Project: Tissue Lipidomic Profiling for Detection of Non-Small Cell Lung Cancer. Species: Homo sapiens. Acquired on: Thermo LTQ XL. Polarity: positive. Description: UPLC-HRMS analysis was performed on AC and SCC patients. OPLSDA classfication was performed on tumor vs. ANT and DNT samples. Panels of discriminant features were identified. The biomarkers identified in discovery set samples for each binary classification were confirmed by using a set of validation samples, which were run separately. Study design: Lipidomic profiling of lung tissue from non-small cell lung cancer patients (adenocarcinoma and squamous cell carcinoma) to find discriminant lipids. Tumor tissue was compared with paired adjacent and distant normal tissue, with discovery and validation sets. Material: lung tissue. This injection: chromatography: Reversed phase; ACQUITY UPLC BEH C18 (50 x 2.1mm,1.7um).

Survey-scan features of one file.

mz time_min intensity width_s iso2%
705.488 2.03 1.1e6 28 -
932.585 2.03 8.1e5 48 -
897.564 2.03 7.3e5 8 -
426.467 2.06 5.5e6 12 -
716.484 2.06 3.4e6 17 16
852.537 2.06 2.9e6 45 -
616.397 2.06 2.7e6 19 -
792.061 2.06 1.8e6 12 -
720.480 2.06 1.6e6 15 -
646.444 2.06 1.4e6 13 -
928.552 2.06 1.3e6 15 -
912.557 2.06 1.3e6 28 -
656.393 2.06 1.2e6 15 -
990.721 2.06 9.0e5 41 -
834.513 2.06 8.6e5 22 -
657.431 2.06 8.5e5 12 -
838.521 2.06 8.5e5 94 -
463.378 2.06 8.3e5 12 -
548.728 2.06 7.9e5 13 -
499.415 2.06 7.5e5 29 -
548.376 2.10 6.5e6 13 -
822.549 2.10 5.9e6 27 -
812.505 2.10 5.2e6 62 -
846.510 2.10 5.0e6 59 -
769.547 2.10 2.6e6 10 -
818.549 2.10 1.1e6 13 -
431.313 2.10 1.1e6 15 -
352.393 2.10 7.3e5 13 -
606.509 2.10 7.1e5 11 -
186.044 2.10 7.1e5 156 -
788.506 2.12 7.8e6 31 -
508.436 2.12 4.5e6 12 -
747.533 2.12 3.1e6 10 -
565.566 2.12 2.4e6 7 -
794.495 2.12 2.2e6 66 -
630.412 2.14 6.6e6 13 -
830.515 2.14 6.1e6 64 -
325.321 2.14 4.9e6 14 -
725.520 2.14 2.7e6 9 -
674.476 2.14 2.3e6 12 -
566.387 2.14 1.9e6 16 -
344.352 2.14 1.9e6 11 -
933.532 2.14 1.8e6 18 -
652.397 2.14 1.5e6 10 -
594.413 2.14 1.4e6 31 -
620.428 2.14 1.0e6 23 -
897.514 2.14 9.6e5 36 -
899.527 2.14 7.7e5 87 -
714.506 2.14 7.1e5 11 -
864.521 2.16 5.8e6 38 -
858.514 2.16 2.1e6 18 -
703.507 2.16 1.8e6 15 -
485.504 2.16 1.5e6 14 -
349.357 2.16 1.5e6 13 -
842.552 2.16 1.1e6 49 -
530.405 2.16 1.1e6 27 -
856.532 2.16 9.4e5 46 -
950.559 2.16 9.2e5 14 -
519.379 2.16 7.6e5 11 -
554.514 2.16 7.6e5 7 -
146.165 2.16 7.4e5 29 -
795.499 2.17 1.2e6 60 -
457.276 2.17 1.1e6 17 -
500.431 2.17 1.1e6 11 -
393.420 2.17 8.7e5 8 -
114.066 2.17 7.7e5 40 -
670.407 2.19 2.4e6 19 -
363.373 2.19 2.0e6 13 -
670.443 2.19 1.9e6 20 -
699.373 2.19 1.2e6 17 -
578.417 2.19 1.1e6 16 -
310.292 2.19 1.1e6 17 -
736.489 2.19 7.9e5 12 -
870.548 2.21 5.0e6 65 -
730.499 2.21 2.7e6 21 -
293.283 2.21 2.5e6 17 -
681.494 2.21 2.1e6 11 -
591.582 2.21 1.9e6 19 -
721.356 2.21 1.7e6 8 -
859.518 2.21 1.1e6 18 -
619.444 2.21 9.5e5 18 -
632.426 2.21 9.4e5 18 -
500.467 2.23 2.8e6 13 -
850.536 2.23 1.7e6 39 -
621.620 2.23 1.5e6 15 -
762.530 2.23 1.2e6 23 -
480.344 2.23 1.1e6 15 -
776.507 2.23 7.3e5 11 -
565.301 2.23 7.2e5 11 -
659.481 2.25 2.0e6 11 -
740.486 2.25 1.7e6 16 -
757.426 2.25 1.3e6 13 -
988.707 2.25 1.2e6 67 -
758.427 2.25 1.1e6 13 -
603.385 2.25 7.3e5 16 -
686.438 2.29 2.8e6 13 -
866.531 2.29 1.3e6 37 -
848.526 2.32 7.6e6 43 -
510.355 2.32 5.3e6 12 -
637.467 2.32 2.3e6 11 -
792.480 2.32 9.6e5 34 -
502.410 2.32 7.2e5 14 -
768.516 2.32 7.0e5 101 -
645.629 2.34 4.0e6 10 -
850.578 2.34 3.5e6 34 -
319.299 2.34 3.0e6 11 -
391.284 2.34 2.9e6 16 -
536.371 2.34 2.5e6 12 -
615.455 2.34 1.8e6 12 -
640.397 2.34 1.6e6 16 -
149.023 2.34 1.6e6 21 -
840.537 2.34 1.1e6 88 -
916.590 2.34 9.4e5 61 -
706.500 2.34 8.2e5 17 -
470.420 2.34 7.4e5 7 -
298.310 2.34 7.3e5 23 -
369.352 2.36 2.2e6 16 -
656.428 2.36 2.2e6 41 -
764.506 2.36 1.3e6 18 -
528.425 2.36 1.0e6 19 -
372.293 2.36 7.8e5 9 -
593.442 2.38 1.5e6 13 -
279.159 2.38 7.9e5 59 -
892.589 2.40 3.1e6 51 -
400.378 2.40 2.3e6 16 -
571.429 2.40 1.4e6 11 -
747.591 2.40 9.7e5 7 -
934.599 2.40 6.9e5 20 -
439.342 2.42 2.5e6 17 -
742.500 2.42 1.1e6 20 -
524.389 2.42 1.1e6 11 -
698.438 2.42 9.2e5 62 -
366.409 2.44 6.1e6 15 -
790.521 2.44 2.4e6 23 -
748.510 2.44 1.4e6 38 -
658.443 2.44 9.4e5 19 -
742.636 2.44 9.1e5 10 -
456.368 2.46 2.1e6 12 -
700.490 2.46 1.2e6 20 -
549.415 2.46 1.1e6 13 -
900.594 2.48 1.1e6 84 -
986.692 2.48 8.9e5 28 -
440.345 2.48 6.9e5 17 -
810.525 2.51 3.7e6 34 -
474.379 2.51 1.5e6 17 -
536.407 2.51 1.5e6 15 -
479.334 2.51 1.3e6 15 -
747.499 2.51 1.1e6 41 -
876.593 2.55 5.1e6 53 -
744.516 2.55 1.2e6 43 -
839.624 2.55 9.0e5 16 -
714.507 2.57 1.2e6 16 -
527.402 2.57 9.9e5 10 -
992.743 2.57 8.0e5 12 -
774.526 2.58 6.6e6 35 16
368.425 2.58 5.6e6 20 -
437.339 2.58 3.9e6 12 -
479.373 2.58 3.2e6 11 -
379.336 2.58 1.0e6 11 -
505.389 2.58 8.7e5 12 -
315.268 2.58 8.3e5 9 -
397.346 2.60 8.9e6 11 -
836.540 2.60 3.1e6 54 -
582.376 2.60 2.1e6 21 -
265.216 2.60 8.8e5 9 -
149.132 2.60 8.1e5 12 -
432.383 2.60 7.6e5 8 -
538.423 2.62 6.1e6 15 8
670.444 2.62 3.4e6 13 -
770.532 2.62 3.1e6 48 -
363.373 2.62 2.6e6 15 -
746.495 2.62 1.8e6 26 -
333.279 2.62 1.2e6 10 -
898.578 2.62 1.0e6 92 -
279.232 2.62 8.0e5 51 -
483.377 2.62 8.0e5 7 -
377.389 2.64 2.7e6 16 -
564.438 2.64 1.6e6 16 -
834.543 2.64 9.6e5 35 -
636.460 2.64 9.1e5 18 -
205.195 2.64 7.2e5 12 -
968.570 2.68 8.6e5 18 -
662.474 2.68 7.8e5 23 -
904.692 2.68 7.0e5 11 -
756.480 2.68 7.0e5 21 -
494.360 2.70 6.0e6 15 -
771.535 2.70 1.4e6 40 -
473.318 2.72 5.3e6 11 -
167.013 2.72 1.9e6 99 -
882.584 2.72 1.3e6 58 -
804.573 2.72 1.1e6 37 -
514.426 2.72 9.9e5 16 -
784.511 2.72 9.8e5 33 -
497.399 2.72 8.2e5 17 -
520.376 2.72 7.4e5 14 -
648.459 2.76 2.8e6 15 -
590.454 2.81 3.1e6 16 -
463.378 2.81 1.5e6 14 -
682.444 2.81 9.3e5 16 -
816.638 2.81 7.6e5 14 -
821.502 2.81 6.8e5 17 -
814.521 2.83 8.1e6 74 -
460.414 2.83 2.3e6 11 -
425.377 2.83 2.1e6 11 -
364.321 2.83 1.9e6 13 -
610.431 2.83 1.7e6 13 -
526.410 2.83 1.0e6 10 -
531.366 2.83 7.5e5 20 -
484.436 2.85 6.0e6 13 -
510.452 2.85 5.4e6 18 -
146.165 2.85 9.0e5 45 -
599.503 2.85 6.9e5 30 -
489.312 2.87 1.4e6 10 -
772.611 2.87 8.7e5 11 -
897.565 2.87 7.3e5 41 -
881.569 2.87 7.0e5 44 -
766.560 2.91 1.0e6 17 -
753.489 2.91 1.0e6 36 -
764.545 2.93 2.8e6 27 -
435.347 2.93 2.4e6 12 -
674.475 2.93 2.1e6 17 -
728.587 2.93 8.5e5 13 -
452.321 2.95 4.4e6 199 -
381.428 2.95 3.3e6 21 -
818.518 2.95 1.3e6 28 -
688.489 2.95 8.9e5 26 -
226.180 2.95 8.5e5 96 -
698.519 2.95 7.7e5 26 -
752.485 2.98 2.2e6 35 -
523.398 2.98 1.1e6 15 -
545.381 2.98 8.4e5 17 -
505.388 2.98 7.7e5 15 -
765.549 3.02 1.3e6 24 -
684.562 3.02 9.0e5 11 -
746.533 3.05 4.6e6 49 -
810.525 3.05 4.5e6 10 -
850.578 3.05 4.2e6 20 16
540.426 3.05 2.5e6 21 -
748.547 3.05 2.1e6 26 17
365.105 3.05 2.0e6 44 -
442.400 3.05 1.3e6 55 -
642.436 3.05 1.0e6 13 -
902.610 3.05 1.0e6 75 -
702.212 3.05 8.5e5 9 -
763.497 3.05 7.8e5 27 -
586.468 3.07 7.5e6 16 -
820.546 3.07 3.9e6 16 -
802.556 3.07 2.7e6 31 -
778.501 3.07 2.2e6 86 -
884.600 3.07 1.7e6 29 -
666.528 3.07 1.4e6 22 -
680.428 3.07 9.2e5 14 -
671.484 3.07 8.6e5 32 -
640.536 3.07 8.5e5 12 -
816.536 3.09 7.1e6 66 -
536.467 3.09 3.6e6 17 -
690.470 3.11 8.4e5 12 -
467.409 3.11 6.7e5 11 -
754.501 3.13 5.2e6 16 -
340.393 3.13 2.2e6 18 -
875.647 3.13 1.2e6 16 -
254.247 3.13 1.1e6 19 -
819.522 3.13 8.3e5 40 -
704.596 3.13 7.3e5 14 -
859.652 3.15 3.2e6 24 18
421.451 3.15 1.6e6 21 -
794.566 3.15 1.1e6 24 -
513.535 3.15 1.1e6 17 -
240.232 3.15 1.0e6 12 -
487.333 3.15 7.6e5 8 -
319.303 3.15 7.0e5 20 -
303.304 3.17 2.0e6 12 -
422.293 3.17 1.0e6 14 -
353.352 3.17 9.2e5 12 -
647.644 3.17 8.9e5 28 -
304.299 3.17 8.4e5 16 -
619.613 3.17 7.2e5 17 -
339.373 3.17 7.0e5 16 -
136.087 3.17 6.9e5 26 -
756.553 3.19 5.4e6 34 -
606.448 3.19 3.9e6 17 -
697.657 3.19 1.9e6 8 -
820.497 3.19 1.3e6 21 -
528.462 3.19 1.3e6 18 -
226.216 3.19 1.1e6 12 -
596.509 3.19 1.1e6 10 -
296.294 3.19 1.0e6 13 -
268.263 3.19 9.5e5 17 -
580.433 3.22 8.6e6 16 9
377.388 3.22 7.3e6 16 -
338.325 3.22 4.9e6 11 -
338.320 3.22 4.0e6 17 -
528.498 3.22 3.4e6 19 -
398.344 3.22 1.5e6 12 -
338.513 3.22 1.3e6 13 -
419.436 3.22 1.2e6 33 -
842.553 3.22 1.2e6 19 -
290.269 3.22 8.2e5 21 -
140.068 3.22 7.5e5 11 -
621.460 3.22 7.5e5 14 -
198.185 3.22 6.7e5 12 -
391.404 3.25 7.0e6 16 -
794.530 3.25 2.4e6 27 -
326.378 3.25 2.4e6 22 -
698.474 3.25 1.4e6 16 -
469.328 3.25 1.2e6 12 -
355.368 3.25 9.7e5 15 -
353.389 3.25 7.8e5 17 -
824.542 3.29 1.5e6 51 -
419.315 3.29 1.3e6 25 -
552.483 3.29 7.6e5 12 -
407.352 3.31 4.0e6 12 -
656.509 3.31 1.9e6 16 -
542.441 3.31 9.3e5 8 -
508.457 3.31 9.1e5 8 -
451.378 3.31 8.7e5 8 -
538.386 3.33 5.7e6 12 -
429.336 3.33 1.4e6 17 -
724.490 3.33 9.6e5 31 -
804.513 3.33 8.9e5 16 -
736.489 3.33 8.2e5 29 -
746.497 3.33 7.9e5 11 -
118.065 3.33 7.2e5 115 -
516.441 3.33 7.1e5 18 -
405.420 3.35 2.7e6 14 -
632.465 3.35 1.0e6 12 -
793.540 3.35 9.7e5 11 -
171.149 3.35 8.6e5 115 -
364.357 3.35 8.6e5 9 -
970.697 3.35 8.4e5 54 -
284.331 3.35 7.3e5 66 -
622.503 3.37 3.0e6 10 -
447.346 3.37 2.4e6 26 -
828.538 3.37 2.4e6 17 -
907.572 3.37 2.0e6 25 -
498.451 3.37 1.7e6 14 -
765.549 3.37 1.2e6 15 -
682.479 3.37 1.1e6 23 -
524.467 3.37 7.7e5 8 -
429.372 3.37 7.6e5 20 -
916.639 3.37 7.3e5 15 -
717.547 3.37 7.1e5 17 -
843.654 3.39 3.0e6 14 -
748.511 3.39 1.8e6 19 -
889.561 3.39 1.4e6 19 -
549.466 3.39 1.4e6 18 -
564.402 3.39 1.1e6 11 -
896.561 3.39 8.1e5 18 -
730.501 3.41 4.3e6 29 -
500.446 3.41 1.5e6 16 -
682.523 3.41 1.4e6 19 -
884.541 3.41 1.3e6 11 -
122.126 3.41 1.2e6 120 -
825.545 3.41 1.0e6 29 -
393.336 3.41 7.6e5 9 -
464.431 3.41 7.0e5 6 -
761.551 3.41 7.0e5 11 -
841.641 3.42 5.9e6 14 -
876.591 3.42 5.1e6 14 -
860.598 3.42 4.4e6 95 -
747.537 3.42 2.1e6 31 -
549.414 3.42 1.8e6 9 -
806.529 3.42 1.5e6 66 -
664.513 3.42 1.4e6 23 -
886.614 3.42 1.0e6 85 -
641.529 3.42 9.1e5 25 -
547.451 3.42 7.7e5 48 -
740.521 3.44 6.5e6 36 -
625.409 3.44 4.0e6 9 -
560.504 3.44 2.5e6 11 -
683.462 3.44 1.6e6 8 -
950.647 3.44 9.4e5 16 -
850.523 3.44 8.9e5 14 -
647.392 3.44 7.9e5 9 -
382.440 3.44 7.3e5 14 -
523.413 3.44 6.8e5 22 -
774.526 3.48 8.4e6 19 24
831.557 3.48 2.4e6 16 -
866.589 3.48 2.2e6 57 -
335.258 3.48 2.0e6 17 -
584.504 3.48 1.9e6 15 -
510.487 3.48 1.9e6 17 -
483.419 3.48 1.7e6 27 -
815.622 3.48 1.4e6 18 -
827.561 3.48 9.3e5 34 -
582.488 3.48 7.4e5 30 -
976.739 3.48 6.8e5 8 -
832.532 3.51 6.0e6 18 -
647.512 3.51 3.8e6 12 23
670.467 3.51 3.4e6 10 -
864.523 3.51 1.7e6 27 -
878.540 3.51 1.5e6 16 -
590.454 3.51 1.2e6 11 -
877.543 3.51 1.1e6 15 -
818.517 3.51 8.5e5 12 -
780.516 3.53 8.7e6 50 -
509.324 3.53 2.6e6 8 -
564.438 3.53 1.7e6 9 -
416.364 3.53 1.2e6 14 -
530.441 3.53 1.1e6 14 -
